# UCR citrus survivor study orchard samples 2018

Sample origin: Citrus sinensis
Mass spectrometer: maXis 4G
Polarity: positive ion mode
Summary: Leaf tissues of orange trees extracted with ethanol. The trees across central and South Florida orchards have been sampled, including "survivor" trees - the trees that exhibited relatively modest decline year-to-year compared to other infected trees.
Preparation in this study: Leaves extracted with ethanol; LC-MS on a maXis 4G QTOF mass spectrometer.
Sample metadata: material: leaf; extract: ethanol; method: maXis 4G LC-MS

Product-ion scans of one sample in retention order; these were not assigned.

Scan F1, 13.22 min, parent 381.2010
peaks = [(379.206,138),(379.163,174),(338.341,52),(321.174,66),(321.135,94),(314.152,219),(313.144,999),(293.128,44),(271.125,49),(271.102,70),(257.082,112),(251.128,52),(245.084,58),(237.106,49),(223.094,49),(209.080,61),(193.075,50),(164.078,81),(137.058,61),(134.060,46),(123.042,102),(107.048,77)]

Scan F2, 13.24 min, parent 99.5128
peaks = [(99.513,87),(98.006,341),(97.011,999),(88.005,517),(84.494,58),(79.499,60)]

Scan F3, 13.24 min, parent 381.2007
peaks = [(379.243,80),(379.182,192),(314.146,170),(313.144,999),(310.150,59),(297.116,86),(271.093,114),(259.093,68),(257.081,250),(245.082,66),(243.102,83),(233.155,67),(229.053,123),(223.092,73),(215.069,76),(215.035,109),(209.076,92),(201.053,85),(195.067,113),(164.081,69),(123.042,220),(121.065,76)]

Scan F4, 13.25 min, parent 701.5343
peaks = [(701.536,658),(698.690,124),(684.524,77),(683.533,147),(575.511,111),(574.490,377),(573.494,999),(555.274,75),(487.333,84),(401.173,75),(371.251,101),(347.264,98),(319.190,130),(313.134,90),(283.119,95),(237.218,82),(235.126,77),(223.098,111),(161.131,82),(135.119,104),(131.088,71),(93.071,94)]

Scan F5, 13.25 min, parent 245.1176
peaks = [(245.119,999),(238.876,54),(217.904,64),(213.090,82),(210.881,88),(203.056,125),(201.052,123),(190.056,184),(189.103,71),(189.055,919),(175.042,63),(173.064,46),(161.967,54),(161.066,63),(158.968,61),(158.075,57),(149.100,46),(143.053,50),(131.048,73),(124.086,43),(116.972,104),(116.949,46)]

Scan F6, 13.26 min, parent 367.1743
peaks = [(367.169,999),(365.228,324),(365.195,617),(365.156,524),(319.155,100),(307.181,126),(307.151,96),(265.107,122),(251.128,122),(239.130,110),(237.111,452),(237.027,102),(223.094,100),(197.078,112),(196.073,142),(181.075,96),(179.101,96),(179.066,88),(137.058,304),(125.022,144),(123.041,294),(121.063,188)]

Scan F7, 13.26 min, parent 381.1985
peaks = [(381.197,495),(379.208,127),(379.166,232),(314.148,261),(313.144,999),(307.168,55),(291.156,57),(271.097,174),(257.078,194),(246.854,47),(245.088,107),(243.099,111),(237.110,102),(215.035,47),(209.079,65),(197.079,69),(193.083,53),(181.085,63),(155.086,57),(137.056,52),(123.043,235),(83.009,51)]

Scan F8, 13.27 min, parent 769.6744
peaks = [(769.675,999),(767.466,225),(701.541,90),(465.235,72),(325.207,100),(252.180,77),(247.017,90),(214.986,124),(213.004,96),(210.988,197),(199.988,72),(199.006,78),(198.010,86),(197.975,79),(197.015,285),(196.981,137),(194.998,206),(180.981,158),(179.108,78),(179.000,478),(164.984,260),(164.962,69)]

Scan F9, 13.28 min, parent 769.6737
peaks = [(769.679,999),(768.159,119),(767.509,112),(765.509,76),(381.201,126),(379.168,95),(252.187,66),(251.165,61),(229.004,202),(214.993,114),(213.009,226),(209.140,83),(197.009,259),(196.974,69),(195.092,78),(194.992,100),(184.992,66),(180.980,144),(180.001,115),(179.003,525),(164.987,209),(123.044,96)]

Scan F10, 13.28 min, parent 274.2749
peaks = [(274.272,999),(257.142,90),(256.258,92),(256.127,100),(227.088,109),(214.051,90),(202.086,415),(200.070,109),(198.077,84),(187.066,87),(186.101,90),(181.091,103),(176.073,87),(173.081,90),(172.078,239),(160.086,95),(146.096,141),(143.075,81),(123.081,100),(106.087,81),(106.072,103),(102.096,138)]

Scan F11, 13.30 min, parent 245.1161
peaks = [(245.116,543),(230.892,58),(230.083,91),(229.081,72),(221.871,67),(215.155,70),(213.053,77),(206.148,63),(201.049,72),(200.045,93),(194.871,72),(190.055,202),(189.055,999),(174.864,70),(149.095,51),(146.059,72),(135.969,98),(133.975,70),(131.051,414),(128.964,79),(124.084,190),(83.062,77)]

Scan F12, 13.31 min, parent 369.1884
peaks = [(369.190,870),(367.174,942),(355.073,238),(338.106,159),(311.181,144),(293.127,148),(269.090,182),(237.110,999),(231.143,163),(229.095,148),(197.082,189),(181.083,639),(177.091,295),(177.072,216),(167.073,242),(139.018,151),(137.056,148),(136.054,166),(123.078,254),(123.046,416),(121.062,235),(83.010,144)]

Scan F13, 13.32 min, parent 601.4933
peaks = [(601.494,999),(599.484,131),(599.368,54),(599.331,58),(573.201,44),(559.006,44),(345.228,43),(314.136,45),(307.155,51),(243.206,45),(243.168,64),(215.021,44),(213.162,49),(213.054,45),(195.101,52),(181.086,42),(175.155,48),(173.103,47),(167.113,55),(123.041,49),(95.086,41),(81.031,51)]

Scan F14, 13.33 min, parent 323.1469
peaks = [(323.148,999),(321.233,50),(321.167,105),(321.135,86),(309.098,27),(300.092,29),(299.093,45),(297.111,37),(285.117,36),(282.079,118),(281.078,619),(279.110,28),(271.096,56),(265.086,27),(255.061,32),(243.068,37),(241.050,28),(239.070,39),(225.092,29),(203.037,29),(198.054,27),(194.867,32)]

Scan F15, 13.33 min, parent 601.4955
peaks = [(601.495,999),(599.505,130),(598.413,45),(543.404,62),(515.279,51),(439.292,45),(411.237,49),(396.240,46),(345.238,96),(341.159,76),(311.231,47),(297.334,46),(288.089,82),(279.120,69),(200.076,74),(183.101,54),(181.980,46),(181.081,99),(139.074,49),(125.019,79),(115.956,46),(81.070,47)]

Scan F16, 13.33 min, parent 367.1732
peaks = [(367.169,679),(365.190,999),(365.155,721),(312.177,192),(308.121,205),(305.181,242),(298.071,201),(279.118,370),(263.123,278),(251.086,237),(237.112,657),(235.128,251),(223.094,287),(209.081,260),(195.098,287),(183.069,178),(181.081,182),(179.067,242),(177.092,365),(164.083,214),(123.041,182),(111.080,529)]

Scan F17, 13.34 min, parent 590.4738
peaks = [(590.473,999),(588.555,144),(587.547,297),(572.433,128),(533.260,57),(475.322,59),(474.292,61),(430.261,59),(363.179,87),(352.253,109),(335.254,70),(311.155,70),(310.305,89),(283.281,55),(259.095,60),(255.124,71),(239.092,100),(161.132,54),(137.056,55),(125.009,56),(99.040,60),(93.031,54)]

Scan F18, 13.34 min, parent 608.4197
peaks = [(608.422,999),(606.678,60),(606.425,29),(605.543,30),(605.468,35),(605.360,34),(605.263,34),(591.173,28),(471.389,30),(363.195,33),(350.147,47),(349.140,205),(327.163,35),(319.238,30),(305.175,52),(277.145,31),(258.095,33),(210.070,27),(197.084,56),(193.122,31),(179.070,43),(141.057,30)]

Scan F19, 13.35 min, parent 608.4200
peaks = [(608.421,999),(606.691,53),(606.487,41),(606.419,32),(606.354,35),(606.300,28),(605.492,37),(605.388,24),(605.282,53),(593.555,23),(591.539,22),(587.234,26),(510.488,28),(437.173,24),(374.749,26),(365.190,23),(351.184,24),(350.158,106),(349.146,119),(197.075,36),(131.005,21),(123.042,22)]

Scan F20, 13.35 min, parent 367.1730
peaks = [(367.175,999),(365.276,145),(365.229,192),(365.195,769),(365.144,261),(279.133,236),(261.144,132),(239.095,132),(237.110,139),(237.082,173),(223.105,145),(211.143,161),(209.074,145),(207.137,126),(197.117,170),(195.065,243),(194.088,135),(193.086,306),(181.084,331),(165.089,148),(137.063,164),(97.063,158)]

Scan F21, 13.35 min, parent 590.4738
peaks = [(590.474,999),(588.551,295),(588.293,95),(587.551,515),(587.502,157),(587.445,114),(587.320,61),(573.445,99),(572.437,198),(554.421,100),(533.257,55),(352.248,105),(335.249,84),(334.253,96),(310.309,114),(309.321,54),(259.095,62),(211.101,64),(197.072,68),(196.108,64),(153.052,63),(149.048,55)]

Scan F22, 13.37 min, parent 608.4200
peaks = [(608.427,999),(606.687,252),(606.283,205),(605.494,183),(605.404,186),(605.361,189),(605.289,303),(593.344,157),(589.574,128),(513.291,128),(379.175,157),(367.203,157),(350.140,144),(349.190,178),(349.145,957),(347.247,135),(308.299,199),(262.254,149),(249.113,133),(181.083,130),(123.043,197),(86.919,146)]

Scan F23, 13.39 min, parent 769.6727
peaks = [(769.676,999),(767.727,120),(767.470,177),(467.264,105),(425.216,116),(381.207,116),(283.091,97),(252.185,96),(249.109,180),(230.008,103),(223.032,191),(214.985,109),(213.003,149),(211.994,97),(198.995,145),(198.011,118),(197.011,491),(194.997,237),(180.977,315),(179.999,171),(179.001,734),(164.986,291)]

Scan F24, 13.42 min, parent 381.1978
peaks = [(381.196,525),(379.222,94),(379.175,343),(314.149,162),(313.145,999),(309.132,48),(257.081,254),(255.101,113),(251.122,57),(249.112,54),(229.085,49),(225.057,55),(215.034,77),(213.151,48),(209.083,101),(203.031,77),(183.062,57),(181.081,64),(179.071,88),(175.039,68),(137.057,98),(81.076,59)]

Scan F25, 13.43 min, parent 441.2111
peaks = [(441.211,999),(439.295,214),(439.274,193),(439.228,642),(439.193,529),(367.174,122),(311.152,291),(309.167,120),(296.116,143),(251.122,207),(251.089,96),(243.069,115),(239.130,108),(235.128,174),(209.081,143),(197.077,348),(193.121,157),(193.085,202),(139.068,129),(137.059,301),(123.038,216),(121.107,129)]

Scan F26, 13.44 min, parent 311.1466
peaks = [(311.149,999),(309.138,579),(309.082,181),(271.127,101),(257.081,105),(241.104,119),(237.108,376),(228.043,101),(214.062,134),(213.045,138),(202.057,166),(175.106,109),(171.115,119),(170.048,105),(163.073,166),(151.035,166),(149.095,130),(139.988,116),(133.103,112),(124.050,105),(123.042,290),(121.061,210)]

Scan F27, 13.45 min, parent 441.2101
peaks = [(441.210,999),(439.231,341),(439.187,393),(411.709,185),(390.213,148),(339.124,165),(335.118,265),(325.123,197),(311.155,152),(255.124,249),(251.124,269),(237.107,293),(222.121,201),(209.080,241),(197.083,148),(182.085,273),(177.090,209),(147.077,165),(141.126,169),(123.113,169),(123.041,245),(121.063,205)]

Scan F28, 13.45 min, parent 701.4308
peaks = [(699.632,53),(699.587,62),(699.362,49),(699.319,53),(698.654,50),(697.693,56),(697.648,39),(647.375,126),(646.369,348),(645.370,999),(575.495,45),(574.492,235),(573.492,524),(395.165,43),(345.160,41),(323.159,45),(285.015,43),(255.122,55),(235.150,39),(195.100,62),(123.043,96),(113.060,39)]

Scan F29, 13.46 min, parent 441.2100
peaks = [(441.214,696),(439.230,999),(439.186,589),(424.285,210),(355.150,263),(350.696,214),(349.197,201),(313.163,285),(311.144,549),(273.090,227),(271.128,201),(263.124,196),(252.128,192),(251.123,219),(237.115,593),(197.073,196),(195.062,183),(180.066,192),(177.085,214),(165.101,281),(137.058,558),(123.039,406)]

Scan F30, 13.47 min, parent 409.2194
peaks = [(409.220,999),(407.254,268),(407.200,454),(406.344,86),(349.228,83),(349.156,79),(293.170,149),(253.104,79),(239.131,101),(237.114,92),(223.098,86),(221.179,81),(195.101,123),(193.085,88),(180.070,83),(179.102,180),(167.067,79),(147.114,77),(138.071,77),(124.044,77),(123.049,173),(81.032,77)]
